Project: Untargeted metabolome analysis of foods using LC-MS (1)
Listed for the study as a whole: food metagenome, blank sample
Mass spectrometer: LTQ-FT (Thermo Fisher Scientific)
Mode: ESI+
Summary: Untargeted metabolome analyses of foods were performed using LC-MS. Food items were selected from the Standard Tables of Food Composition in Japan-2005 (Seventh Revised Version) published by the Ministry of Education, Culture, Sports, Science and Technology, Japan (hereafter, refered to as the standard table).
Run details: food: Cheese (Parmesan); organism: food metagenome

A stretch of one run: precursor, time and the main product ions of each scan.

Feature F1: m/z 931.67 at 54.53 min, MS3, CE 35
peak_mz & relative abundance \\
274.536 & 392 \\
384.778 & 269 \\
409.341 & 489 \\
516.096 & 286 \\
616.136 & 315 \\
711.502 & 249 \\
731.875 & 576 \\
735.492 & 233 \\
781.693 & 326 \\
792.402 & 660 \\
794.429 & 223 \\
803.160 & 296 \\
805.418 & 243 \\
821.255 & 437 \\
824.955 & 281 \\
844.988 & 256 \\
888.467 & 999 \\
894.208 & 432 \\

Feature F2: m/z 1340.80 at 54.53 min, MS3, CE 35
peak_mz & relative abundance \\
719.627 & 380 \\
733.518 & 391 \\
916.569 & 342 \\
921.483 & 418 \\
1013.807 & 371 \\
1020.740 & 342 \\
1126.492 & 455 \\
1129.277 & 369 \\
1135.715 & 350 \\
1175.533 & 347 \\
1185.951 & 686 \\
1195.162 & 374 \\
1203.206 & 539 \\
1211.842 & 999 \\
1234.352 & 419 \\
1250.274 & 394 \\
1266.058 & 379 \\
1276.624 & 442 \\

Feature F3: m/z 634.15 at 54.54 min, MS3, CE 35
peak_mz & relative abundance \\
390.244 & 999 \\

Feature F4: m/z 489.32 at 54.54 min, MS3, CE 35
peak_mz & relative abundance \\
245.204 & 999 \\

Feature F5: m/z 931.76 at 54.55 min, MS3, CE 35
peak_mz & relative abundance \\
296.363 & 149 \\
421.380 & 108 \\
575.282 & 107 \\
602.838 & 269 \\
655.081 & 130 \\
658.787 & 208 \\
710.570 & 222 \\
736.891 & 187 \\
746.993 & 109 \\
807.227 & 271 \\
822.210 & 149 \\
839.685 & 181 \\
849.584 & 207 \\
868.954 & 107 \\
882.724 & 888 \\
887.972 & 180 \\
894.086 & 999 \\
921.647 & 216 \\

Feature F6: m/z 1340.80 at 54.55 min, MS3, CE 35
peak_mz & relative abundance \\
654.523 & 603 \\
992.195 & 642 \\
1072.382 & 761 \\
1121.776 & 668 \\
1157.663 & 762 \\
1171.808 & 752 \\
1182.392 & 556 \\
1185.444 & 728 \\
1194.783 & 538 \\
1242.464 & 999 \\
1250.424 & 690 \\
1253.100 & 874 \\
1277.062 & 727 \\
1283.657 & 639 \\
1284.854 & 564 \\
1302.616 & 663 \\
1322.881 & 910 \\
1326.483 & 630 \\

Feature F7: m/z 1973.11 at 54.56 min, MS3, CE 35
peak_mz & relative abundance \\
1813.399 & 303 \\
1877.785 & 86 \\
1892.026 & 760 \\
1899.274 & 181 \\
1915.209 & 492 \\
1929.579 & 88 \\
1931.066 & 123 \\
1934.164 & 378 \\
1941.704 & 999 \\
1943.614 & 341 \\
1944.856 & 88 \\
1950.004 & 265 \\
1954.619 & 336 \\
1964.432 & 299 \\
1965.175 & 108 \\
1968.355 & 198 \\
1969.013 & 548 \\
1969.644 & 175 \\

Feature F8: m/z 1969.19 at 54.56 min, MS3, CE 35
peak_mz & relative abundance \\
791.352 & 119 \\
1878.889 & 255 \\
1881.714 & 112 \\
1911.412 & 183 \\
1919.823 & 221 \\
1925.466 & 652 \\
1926.172 & 334 \\
1939.936 & 271 \\
1941.017 & 92 \\
1944.266 & 225 \\
1945.148 & 449 \\
1945.945 & 230 \\
1946.850 & 999 \\
1954.064 & 224 \\
1956.697 & 203 \\
1960.800 & 525 \\
1964.732 & 96 \\
1966.640 & 461 \\

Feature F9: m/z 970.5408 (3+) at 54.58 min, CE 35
peak_mz & relative abundance \\
576.480 & 193 \\
730.961 & 168 \\
859.545 & 309 \\
879.917 & 213 \\
898.684 & 145 \\
931.524 & 970 \\
941.164 & 689 \\
997.686 & 133 \\
1029.521 & 396 \\
1084.614 & 357 \\
1151.942 & 231 \\
1192.539 & 227 \\
1235.154 & 698 \\
1320.573 & 145 \\
1340.208 & 999 \\
1449.627 & 294 \\
1758.804 & 185 \\
1997.650 & 408 \\

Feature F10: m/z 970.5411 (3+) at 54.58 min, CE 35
peak_mz & relative abundance \\
576.459 & 125 \\
731.169 & 152 \\
859.777 & 222 \\
880.124 & 147 \\
893.960 & 171 \\
898.690 & 115 \\
908.537 & 119 \\
931.724 & 949 \\
941.261 & 503 \\
1029.542 & 334 \\
1084.770 & 250 \\
1094.798 & 123 \\
1151.721 & 152 \\
1192.555 & 139 \\
1235.361 & 533 \\
1340.465 & 999 \\
1449.557 & 115 \\
1972.283 & 170 \\

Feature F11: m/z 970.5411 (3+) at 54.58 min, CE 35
peak_mz & relative abundance \\
806.427 & 121 \\
1907.373 & 112 \\
1939.138 & 98 \\
1941.000 & 868 \\
1941.663 & 278 \\
1949.140 & 114 \\
1955.288 & 736 \\
1959.252 & 99 \\
1968.496 & 121 \\
1975.158 & 129 \\
1977.200 & 999 \\
1982.250 & 133 \\
1984.091 & 301 \\
1988.337 & 195 \\
1990.738 & 751 \\
1993.210 & 525 \\
1997.051 & 218 \\
1998.016 & 97 \\

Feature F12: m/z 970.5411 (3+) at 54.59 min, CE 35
peak_mz & relative abundance \\
576.445 & 150 \\
795.730 & 127 \\
859.774 & 193 \\
879.912 & 129 \\
894.054 & 166 \\
898.738 & 103 \\
931.836 & 999 \\
941.280 & 443 \\
997.760 & 136 \\
1029.528 & 267 \\
1084.917 & 312 \\
1151.841 & 157 \\
1192.461 & 166 \\
1235.465 & 546 \\
1340.208 & 345 \\
1340.929 & 661 \\
1974.114 & 127 \\
1984.556 & 135 \\
